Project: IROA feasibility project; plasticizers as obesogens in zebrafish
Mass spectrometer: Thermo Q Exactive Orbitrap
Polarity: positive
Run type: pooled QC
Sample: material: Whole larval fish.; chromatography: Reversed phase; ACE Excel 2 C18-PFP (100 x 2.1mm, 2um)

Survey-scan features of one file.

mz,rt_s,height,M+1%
225.052,487,3.9e5,12
266.069,487,3.8e5,13
417.149,487,2.1e5,22
95.086,487,2.0e5,-
231.060,487,1.7e5,15
162.038,487,1.6e5,19
490.285,487,1.6e5,-
81.070,487,1.6e5,-
216.123,487,1.5e5,-
411.133,487,1.4e5,-
520.333,487,5.2e5,27
146.059,487,3.7e5,-
111.541,487,2.4e5,-
171.091,487,1.5e5,-
403.185,487,1.4e5,33
245.185,487,9.6e5,14
146.093,487,2.3e5,-
144.081,488,7.0e5,12
207.062,488,5.6e5,11
227.129,488,5.6e5,-
231.123,488,4.9e5,14
153.111,488,4.0e5,-
167.070,488,2.8e5,11
329.157,488,2.4e5,15
202.107,488,2.4e5,-
153.044,488,1.4e5,-
140.068,488,8.6e5,-
185.081,488,8.5e5,11
139.076,488,1.9e5,-
372.199,488,1.7e5,45
196.130,489,1.7e5,-
156.138,490,4.0e5,9
174.149,490,3.8e5,10
283.115,490,1.4e5,15
211.143,491,6.2e5,12
152.070,491,4.2e5,9
82.022,491,1.7e5,-
209.128,491,1.3e5,11
195.099,492,6.8e5,9
173.117,492,5.8e5,11
155.106,492,2.9e5,10
137.096,492,2.7e5,9
190.143,492,2.8e5,11
267.120,492,2.5e5,13
89.507,492,1.8e5,-
564.360,493,2.6e5,27
202.107,494,1.3e6,9
150.092,494,1.1e6,10
207.062,494,1.0e6,10
149.059,494,4.4e5,10
141.536,494,4.1e5,-
211.094,494,2.0e5,10
329.157,494,1.4e5,15
174.113,494,8.9e5,9
128.107,494,2.1e5,6
156.102,494,1.4e5,-
222.148,494,4.5e5,16
141.091,494,2.2e5,-
132.102,494,1.7e5,-
246.169,494,1.4e5,-
211.143,495,8.6e5,12
269.136,495,1.9e5,15
170.118,495,5.3e5,10
188.128,495,4.0e5,9
225.069,495,1.8e5,23
210.110,495,1.6e5,10
167.070,496,1.2e6,10
153.044,496,5.2e5,17
121.065,496,2.2e5,8
175.073,496,7.7e5,11
291.144,496,1.4e5,19
82.537,497,5.4e5,-
230.138,497,5.8e5,11
263.138,497,5.4e5,15
160.052,497,4.8e5,17
419.168,497,2.0e5,20
237.052,497,6.9e5,13
148.544,497,2.8e5,-
135.080,497,1.7e5,-
220.133,497,1.6e5,-
181.086,497,1.9e5,17
151.549,498,4.2e5,15
105.091,498,2.5e5,-
202.144,498,1.6e5,-
227.127,498,1.4e5,12
187.097,498,1.2e6,10
205.106,498,7.4e5,10
227.089,498,4.9e5,10
163.057,498,4.6e5,14
101.023,498,2.7e5,-
142.544,498,1.9e5,-
119.034,498,1.5e5,-
222.133,498,1.4e5,-
137.096,499,1.4e6,10
190.143,499,1.3e6,10
147.062,499,7.5e5,-
119.086,499,3.9e5,10
359.526,499,3.6e5,-
135.554,499,3.6e5,-
218.175,499,3.2e5,11
